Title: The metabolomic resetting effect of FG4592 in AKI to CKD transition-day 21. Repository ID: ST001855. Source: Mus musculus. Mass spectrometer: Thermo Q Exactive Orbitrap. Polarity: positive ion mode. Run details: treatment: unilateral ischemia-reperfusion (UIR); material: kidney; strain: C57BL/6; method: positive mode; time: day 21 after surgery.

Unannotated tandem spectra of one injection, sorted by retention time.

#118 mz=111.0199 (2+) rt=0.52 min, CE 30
	ion at 211.2902, 8
	ion at 113.9635, 11
	ion at 102.4801, 7
	ion at 97.0095, 9
	ion at 87.0044, 39
	ion at 75.8099, 6
	ion at 70.0659, 7
	ion at 69.0705, 100
	ion at 58.4937, 5
	ion at 55.0549, 13
	ion at 50.0207, 6

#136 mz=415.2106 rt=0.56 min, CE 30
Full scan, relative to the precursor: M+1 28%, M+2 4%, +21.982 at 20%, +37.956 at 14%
	ion at 120.0892, 5
	ion at 119.0856, 100
	ion at 76.9975, 2

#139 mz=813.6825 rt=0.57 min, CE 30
	ion at 327.0385, 100
	ion at 165.4697, 84
	ion at 137.4347, 93
	ion at 78.8025, 92
	ion at 62.7066, 86

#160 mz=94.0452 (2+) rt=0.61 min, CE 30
	ion at 105.0449, 11
	ion at 100.0245, 5
	ion at 92.0578, 7
	ion at 91.5427, 4
	ion at 91.0546, 44
	ion at 83.0380, 4
	ion at 82.5375, 18
	ion at 81.0336, 5
	ion at 80.5354, 6
	ion at 80.0348, 62
	ion at 78.0375, 6
	ion at 72.0284, 6
	ion at 71.5301, 15
	ion at 71.0296, 100
	ion at 68.5269, 11
	ion at 67.0548, 15
	ion at 59.5218, 8
	ion at 53.0394, 20

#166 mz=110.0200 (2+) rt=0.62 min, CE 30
	ion at 131.9741, 21
	ion at 113.9637, 23
	ion at 98.5122, 12
	ion at 97.0097, 11
	ion at 96.0095, 33
	ion at 94.0121, 3
	ion at 88.0045, 5
	ion at 87.5060, 5
	ion at 87.0043, 100
	ion at 86.5059, 3
	ion at 86.0067, 3
	ion at 83.0608, 3
	ion at 82.0655, 7
	ion at 77.9988, 3
	ion at 72.9376, 2
	ion at 69.0704, 8
	ion at 68.0500, 5
	ion at 55.0549, 4

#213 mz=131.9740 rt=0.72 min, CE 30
	ion at 131.9741, 10
	ion at 113.9637, 9
	ion at 108.9584, 2
	ion at 90.9480, 9
	ion at 87.1000, 2
	ion at 87.0443, 2
	ion at 86.0968, 100
	ion at 86.0604, 3
	ion at 85.0481, 5
	ion at 84.0448, 3
	ion at 72.9376, 17
	ion at 69.0704, 4
	ion at 57.0342, 3

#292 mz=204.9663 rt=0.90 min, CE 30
	ion at 181.9505, 3
	ion at 167.0335, 2
	ion at 163.9400, 2
	ion at 150.0264, 3
	ion at 149.0231, 100
	ion at 57.0706, 42

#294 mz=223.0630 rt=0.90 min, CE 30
	ion at 223.0620, 4
	ion at 200.9720, 7
	ion at 177.9563, 8
	ion at 174.9927, 2
	ion at 167.0335, 4
	ion at 165.0545, 7
	ion at 159.9693, 3
	ion at 156.9820, 4
	ion at 155.9745, 10
	ion at 150.0259, 3
	ion at 149.0231, 100
	ion at 121.0648, 3
	ion at 93.0702, 2
	ion at 58.0658, 3
	ion at 57.0706, 10

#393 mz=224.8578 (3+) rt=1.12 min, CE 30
	ion at 416.3710, 7
	ion at 399.3430, 4
	ion at 288.2753, 5
	ion at 271.2491, 7
	ion at 227.0393, 4
	ion at 213.5067, 4
	ion at 201.9730, 6
	ion at 200.9720, 27
	ion at 177.9560, 11
	ion at 165.0544, 14
	ion at 159.9690, 9
	ion at 156.9839, 6
	ion at 155.9744, 11
	ion at 150.0262, 7
	ion at 129.1022, 10
	ion at 85.0844, 6
	ion at 84.0812, 100
	ion at 72.0813, 6

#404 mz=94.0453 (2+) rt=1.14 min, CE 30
	ion at 118.0349, 3
	ion at 100.0245, 4
	ion at 83.0381, 2
	ion at 82.5374, 16
	ion at 80.5353, 5
	ion at 80.0348, 31
	ion at 78.0373, 5
	ion at 72.0283, 6
	ion at 71.5301, 14
	ion at 71.0296, 100
	ion at 68.5269, 5
	ion at 62.0243, 4
	ion at 59.5217, 11

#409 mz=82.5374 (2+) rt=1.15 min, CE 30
	ion at 118.0347, 4
	ion at 100.0244, 7
	ion at 82.5373, 14
	ion at 80.0346, 7
	ion at 78.0372, 5
	ion at 77.0087, 3
	ion at 72.0281, 8
	ion at 71.5301, 16
	ion at 71.0295, 100
	ion at 68.5269, 7
	ion at 62.0243, 4
	ion at 60.5204, 2
	ion at 60.0220, 4
	ion at 59.5217, 27
	ion at 58.9984, 2
	ion at 50.5164, 3

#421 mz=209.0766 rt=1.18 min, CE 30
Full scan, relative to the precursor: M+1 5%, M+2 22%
	ion at 209.0765, 10
	ion at 205.0730, 4
	ion at 204.0714, 40
	ion at 200.0763, 3
	ion at 187.0624, 11
	ion at 186.0610, 100
	ion at 186.0329, 2
	ion at 185.0292, 3
	ion at 176.0766, 20
	ion at 168.0498, 5
	ion at 164.0401, 4
	ion at 162.9937, 5
	ion at 158.0660, 14
	ion at 146.0296, 7
	ion at 143.9967, 4
	ion at 102.9703, 3
	ion at 84.9601, 10
	ion at 84.0811, 2

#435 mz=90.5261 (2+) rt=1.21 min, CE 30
	ion at 118.0348, 3
	ion at 100.0246, 6
	ion at 97.0287, 3
	ion at 88.0235, 25
	ion at 85.5208, 9
	ion at 82.5375, 6
	ion at 80.0348, 46
	ion at 79.0183, 12
	ion at 78.0373, 2
	ion at 76.5156, 48
	ion at 72.0813, 17
	ion at 71.0296, 76
	ion at 68.5269, 7
	ion at 67.5104, 33
	ion at 62.0242, 2
	ion at 59.5217, 9
	ion at 58.5052, 4
	ion at 56.9655, 100

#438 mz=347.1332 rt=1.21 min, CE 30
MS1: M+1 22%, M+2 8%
	ion at 309.0810, 4
	ion at 300.9036, 4
	ion at 276.0351, 5
	ion at 267.0340, 4
	ion at 258.0241, 3
	ion at 254.0206, 13
	ion at 253.0189, 100
	ion at 250.9388, 4
	ion at 236.0106, 4
	ion at 235.0083, 34
	ion at 232.9274, 3
	ion at 218.9832, 3
	ion at 216.9984, 2

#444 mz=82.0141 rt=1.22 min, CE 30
	ion at 82.0142, 3
	ion at 80.0348, 51
	ion at 71.0296, 100
	ion at 62.0243, 3
	ion at 58.9985, 4

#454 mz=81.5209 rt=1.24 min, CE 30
	ion at 78.0373, 2
	ion at 77.0088, 2
	ion at 71.0296, 100
	ion at 62.0243, 3
	ion at 58.9985, 4

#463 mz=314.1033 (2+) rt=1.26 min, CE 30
	ion at 298.1608, 5
	ion at 297.1771, 4
	ion at 225.0145, 2
	ion at 208.0369, 2
	ion at 163.0793, 6
	ion at 162.0758, 100
	ion at 144.0653, 11
	ion at 142.0263, 7
	ion at 127.0389, 4
	ion at 126.0550, 5
	ion at 124.0157, 5
	ion at 109.0285, 14
	ion at 85.0288, 3
	ion at 84.0447, 5
	ion at 81.0339, 8
	ion at 72.0449, 6
	ion at 62.0607, 19
	ion at 60.0451, 3

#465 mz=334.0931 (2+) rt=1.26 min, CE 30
	ion at 478.0602, 28
	ion at 462.0848, 75
	ion at 317.0508, 33
	ion at 316.0157, 21
	ion at 315.1698, 18
	ion at 315.1093, 100
	ion at 315.0121, 55
	ion at 301.0173, 23
	ion at 275.1232, 16
	ion at 266.0297, 14
	ion at 235.4854, 16
	ion at 219.0421, 16
	ion at 204.1344, 18
	ion at 169.0964, 22
	ion at 162.0760, 77
	ion at 130.0867, 22
	ion at 84.0814, 69
	ion at 72.0813, 21

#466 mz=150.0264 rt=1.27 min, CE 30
	ion at 150.0263, 23
	ion at 146.0295, 42
	ion at 132.0907, 9
	ion at 128.0191, 100
	ion at 123.0137, 6
	ion at 121.0283, 18
	ion at 118.0349, 23
	ion at 110.0086, 8
	ion at 105.9630, 3
	ion at 105.0034, 16
	ion at 100.0245, 28
	ion at 86.9929, 6
	ion at 86.0878, 3
	ion at 85.0843, 3
	ion at 84.0811, 13
	ion at 82.0141, 5
	ion at 68.9826, 3
	ion at 65.0391, 3

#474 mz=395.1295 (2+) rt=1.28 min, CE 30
	ion at 504.1886, 7
	ion at 486.1798, 11
	ion at 346.0681, 13
	ion at 306.1177, 53
	ion at 288.1076, 22
	ion at 191.0761, 60
	ion at 188.0915, 9
	ion at 162.0759, 100
	ion at 144.0654, 9
	ion at 142.0258, 7
	ion at 140.0702, 8
	ion at 127.0389, 12
	ion at 124.0157, 9
	ion at 109.0284, 10
	ion at 92.6749, 9
	ion at 85.0288, 26
	ion at 81.0337, 5
	ion at 62.0607, 32

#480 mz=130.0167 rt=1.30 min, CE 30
	ion at 85.0844, 3
	ion at 84.0811, 100
	ion at 84.0448, 13

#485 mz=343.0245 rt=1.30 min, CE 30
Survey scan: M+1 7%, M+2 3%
	ion at 301.1404, 5
	ion at 208.0535, 4
	ion at 207.0503, 100
	ion at 191.0764, 17
	ion at 122.9245, 15

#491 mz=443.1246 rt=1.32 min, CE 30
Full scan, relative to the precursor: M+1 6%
	ion at 224.0274, 4
	ion at 223.0242, 49
	ion at 208.0538, 4
	ion at 207.0503, 100
	ion at 206.8860, 3
	ion at 191.0764, 23
	ion at 122.9245, 34

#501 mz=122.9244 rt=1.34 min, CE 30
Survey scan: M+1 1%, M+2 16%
	ion at 122.9248, 100
	ion at 94.9298, 36
	ion at 56.9922, 24

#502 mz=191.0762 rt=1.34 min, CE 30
	ion at 191.0764, 100
	ion at 149.0233, 2
	ion at 132.0652, 5
	ion at 131.0896, 2
	ion at 130.0861, 3
	ion at 122.9245, 95
	ion at 106.9509, 4
	ion at 84.0811, 3
	ion at 60.0815, 5

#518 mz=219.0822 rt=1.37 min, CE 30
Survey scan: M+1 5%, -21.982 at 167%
	ion at 219.0825, 100
	ion at 202.0561, 5
	ion at 177.0608, 39
	ion at 160.0540, 2
	ion at 159.0503, 67
	ion at 130.0865, 2
	ion at 102.0917, 1
	ion at 86.9934, 7
	ion at 84.0811, 2
	ion at 62.9824, 10

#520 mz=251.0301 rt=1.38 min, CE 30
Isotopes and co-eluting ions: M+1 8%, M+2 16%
	ion at 251.0303, 100
	ion at 234.0037, 3
	ion at 209.0086, 40
	ion at 193.0605, 1
	ion at 191.0213, 4
	ion at 190.9983, 21
	ion at 190.0732, 2
	ion at 147.0550, 3
	ion at 147.0315, 1
	ion at 130.0865, 1
	ion at 118.9407, 13
	ion at 114.8932, 9
	ion at 109.1180, 1
	ion at 102.0918, 1
	ion at 94.9298, 6
	ion at 84.0812, 5
	ion at 60.0815, 2
	ion at 58.0658, 1

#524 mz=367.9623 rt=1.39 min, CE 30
	ion at 241.9181, 5
	ion at 239.9198, 30
	ion at 235.0563, 5
	ion at 233.0866, 5
	ion at 232.9904, 2
	ion at 231.9881, 47
	ion at 223.9456, 18
	ion at 217.0169, 5
	ion at 216.0142, 100
	ion at 207.0504, 10
	ion at 200.0408, 5
	ion at 191.0769, 14
	ion at 178.9926, 4
	ion at 135.9771, 24
	ion at 128.0704, 2
	ion at 120.0031, 9
	ion at 118.9710, 8
	ion at 90.0554, 5

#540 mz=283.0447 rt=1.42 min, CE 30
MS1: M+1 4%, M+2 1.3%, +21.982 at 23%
	ion at 142.0262, 100

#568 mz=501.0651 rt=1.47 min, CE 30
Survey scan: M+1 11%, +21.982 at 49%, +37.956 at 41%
	ion at 251.0361, 18
	ion at 126.0219, 100

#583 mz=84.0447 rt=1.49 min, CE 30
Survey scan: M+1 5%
	ion at 84.0448, 100
	ion at 56.0502, 41

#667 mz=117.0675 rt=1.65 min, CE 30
	ion at 71.0690, 10
	ion at 70.0657, 100

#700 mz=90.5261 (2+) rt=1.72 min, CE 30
	ion at 76.5156, 5
	ion at 73.0846, 5
	ion at 72.0813, 100
	ion at 72.0449, 3
	ion at 70.0656, 6
	ion at 67.5104, 2
	ion at 63.0071, 5
	ion at 60.9915, 12
	ion at 56.9655, 10

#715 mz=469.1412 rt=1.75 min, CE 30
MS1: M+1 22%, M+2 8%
	ion at 231.0972, 6
	ion at 230.0954, 100
	ion at 230.0719, 2
	ion at 187.1082, 4
	ion at 186.1057, 49
	ion at 127.0324, 12
	ion at 60.0814, 8

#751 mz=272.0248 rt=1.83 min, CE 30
	ion at 225.0156, 19
	ion at 181.9735, 15
	ion at 179.9942, 26
	ion at 163.9630, 10
	ion at 155.9945, 8
	ion at 153.9787, 14
	ion at 151.0050, 7
	ion at 150.0014, 88
	ion at 149.0099, 12
	ion at 148.0060, 100
	ion at 124.0229, 7
	ion at 122.0262, 7
	ion at 122.0072, 49
	ion at 121.0153, 5
	ion at 120.0114, 55
	ion at 117.9959, 7
	ion at 76.0022, 41
	ion at 74.0064, 50

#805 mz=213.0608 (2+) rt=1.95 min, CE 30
	ion at 198.1001, 15
	ion at 195.0769, 15
	ion at 158.0266, 16
	ion at 154.0621, 22
	ion at 153.1017, 28
	ion at 148.0061, 61
	ion at 147.1126, 37
	ion at 141.0002, 18
	ion at 138.5540, 87
	ion at 132.0113, 31
	ion at 130.0861, 68
	ion at 129.1022, 33
	ion at 124.0870, 15
	ion at 120.0115, 22
	ion at 115.5518, 17
	ion at 102.0011, 17
	ion at 84.0812, 100
	ion at 74.0064, 40

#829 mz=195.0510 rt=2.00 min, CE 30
	ion at 177.0541, 9
	ion at 176.0373, 15
	ion at 160.0220, 6
	ion at 159.0303, 15
	ion at 158.0268, 100
	ion at 148.0222, 19
	ion at 146.0268, 23
	ion at 145.0281, 5
	ion at 131.0356, 7
	ion at 130.0320, 60
	ion at 112.0216, 23
	ion at 105.0006, 10
	ion at 102.0373, 4
	ion at 102.0174, 5
	ion at 100.0218, 22
	ion at 90.0553, 4
	ion at 88.0395, 7
	ion at 70.0657, 4

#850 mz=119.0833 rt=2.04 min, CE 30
	ion at 73.0846, 7
	ion at 72.0813, 100
	ion at 55.0550, 9

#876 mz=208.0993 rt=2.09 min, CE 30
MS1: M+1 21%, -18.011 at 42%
	ion at 208.0986, 4
	ion at 162.0578, 2
	ion at 149.0259, 9
	ion at 148.0222, 72
	ion at 147.0305, 4
	ion at 144.0275, 5
	ion at 143.0355, 2
	ion at 120.0279, 4
	ion at 103.0209, 3
	ion at 102.0175, 32
	ion at 100.0217, 5
	ion at 72.0813, 2
	ion at 70.0657, 3
	ion at 61.0848, 11
	ion at 60.0814, 100

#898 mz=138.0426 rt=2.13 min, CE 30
	ion at 120.0526, 71
	ion at 119.0352, 60
	ion at 110.0349, 81
	ion at 94.0401, 41
	ion at 92.0579, 100

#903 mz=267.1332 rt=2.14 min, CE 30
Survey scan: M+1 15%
	ion at 267.1334, 6
	ion at 136.0615, 100

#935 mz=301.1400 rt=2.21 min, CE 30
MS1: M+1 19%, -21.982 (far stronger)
	ion at 301.1407, 100
	ion at 284.0406, 16
	ion at 266.0316, 23
	ion at 245.0834, 11
	ion at 176.0375, 22
	ion at 158.0272, 65
	ion at 146.0269, 58
	ion at 123.8563, 9
	ion at 100.0225, 12
	ion at 97.9471, 9
	ion at 70.0657, 11
	ion at 50.0287, 7

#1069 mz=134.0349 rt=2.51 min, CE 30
	ion at 88.1032, 3
	ion at 88.0218, 6
	ion at 87.1001, 100
	ion at 87.0266, 14
	ion at 86.0968, 34
	ion at 70.0738, 7
	ion at 69.0704, 3
	ion at 61.0113, 7

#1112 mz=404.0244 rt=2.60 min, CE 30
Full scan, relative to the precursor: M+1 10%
	ion at 288.9976, 12
	ion at 269.0255, 5
	ion at 257.0253, 19
	ion at 256.0117, 5
	ion at 255.0099, 100
	ion at 223.0383, 15
	ion at 223.0195, 6
	ion at 209.0048, 13
	ion at 195.0256, 6
	ion at 177.9991, 5
	ion at 153.9986, 5
	ion at 153.0322, 8
	ion at 148.0063, 13
	ion at 126.0221, 12
	ion at 122.0270, 6
	ion at 120.0114, 4
	ion at 88.0397, 5
	ion at 74.0064, 5

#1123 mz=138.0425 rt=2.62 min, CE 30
	ion at 119.0347, 67
	ion at 110.0349, 100
	ion at 94.0401, 59
	ion at 81.0702, 58

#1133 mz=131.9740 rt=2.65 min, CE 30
	ion at 87.1001, 2
	ion at 86.0968, 100
	ion at 69.0704, 8

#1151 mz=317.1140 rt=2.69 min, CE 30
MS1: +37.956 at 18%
	ion at 265.1153, 30
	ion at 258.0436, 49
	ion at 248.0442, 30
	ion at 237.2400, 28
	ion at 197.8771, 25
	ion at 154.1782, 28
	ion at 141.9919, 30
	ion at 137.0461, 55
	ion at 132.1014, 44
	ion at 126.0547, 32
	ion at 102.0914, 100
	ion at 86.0967, 34

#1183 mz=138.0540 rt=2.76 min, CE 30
	ion at 119.0351, 82
	ion at 110.0350, 100
	ion at 94.0402, 74

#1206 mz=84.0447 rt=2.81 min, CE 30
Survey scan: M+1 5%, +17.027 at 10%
	ion at 84.0448, 100
	ion at 67.0549, 1
	ion at 57.0342, 1
	ion at 56.0502, 24
	ion at 55.0550, 2
	ion at 53.0029, 1

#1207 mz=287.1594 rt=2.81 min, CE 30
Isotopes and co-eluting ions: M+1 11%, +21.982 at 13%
	ion at 287.1597, 100
	ion at 263.9571, 1
	ion at 245.9453, 6
	ion at 241.1544, 8
	ion at 219.9660, 1
	ion at 202.9638, 1
	ion at 200.0001, 3
	ion at 197.9844, 3
	ion at 186.0158, 1
	ion at 183.0287, 41
	ion at 181.9897, 3
	ion at 176.9845, 2
	ion at 152.0575, 2
	ion at 150.9686, 4
	ion at 131.9738, 6
	ion at 131.0488, 3
	ion at 113.9638, 4
	ion at 90.9479, 1

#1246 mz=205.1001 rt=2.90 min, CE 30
	ion at 167.0334, 2
	ion at 150.0264, 5
	ion at 149.0231, 100
	ion at 146.0267, 4
	ion at 60.0814, 4
	ion at 57.0706, 41

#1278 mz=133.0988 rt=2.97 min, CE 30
	ion at 87.1000, 10
	ion at 86.0968, 100

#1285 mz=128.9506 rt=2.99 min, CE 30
	ion at 84.0811, 2
	ion at 84.0447, 100
	ion at 83.0608, 3
	ion at 82.0655, 4

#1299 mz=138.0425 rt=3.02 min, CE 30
	ion at 119.0353, 62
	ion at 110.0604, 57
	ion at 110.0349, 100
	ion at 95.0858, 64
	ion at 94.0405, 57
	ion at 81.0702, 74

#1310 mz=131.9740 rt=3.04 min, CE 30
	ion at 86.0968, 100

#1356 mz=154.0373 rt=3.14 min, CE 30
	ion at 136.0755, 3
	ion at 136.0141, 6
	ion at 135.9451, 4
	ion at 131.9740, 6
	ion at 128.0455, 22
	ion at 113.9638, 13
	ion at 111.0384, 6
	ion at 110.0350, 100
	ion at 109.1012, 3
	ion at 72.9376, 5
	ion at 55.0298, 3

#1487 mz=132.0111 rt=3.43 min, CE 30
	ion at 87.1000, 2
	ion at 86.0967, 100
	ion at 69.0704, 3

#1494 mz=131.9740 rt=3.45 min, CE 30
	ion at 86.0968, 100
	ion at 69.0704, 3

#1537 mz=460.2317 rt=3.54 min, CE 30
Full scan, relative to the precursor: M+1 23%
	ion at 183.0835, 3
	ion at 182.0809, 82
	ion at 166.0582, 4
	ion at 165.0545, 100
	ion at 149.0232, 34
	ion at 147.0435, 6
	ion at 136.0756, 65
	ion at 123.0443, 4
	ion at 70.8829, 3
	ion at 57.0706, 7

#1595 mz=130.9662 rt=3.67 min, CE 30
	ion at 86.0967, 100
	ion at 84.0448, 12
	ion at 69.0704, 6
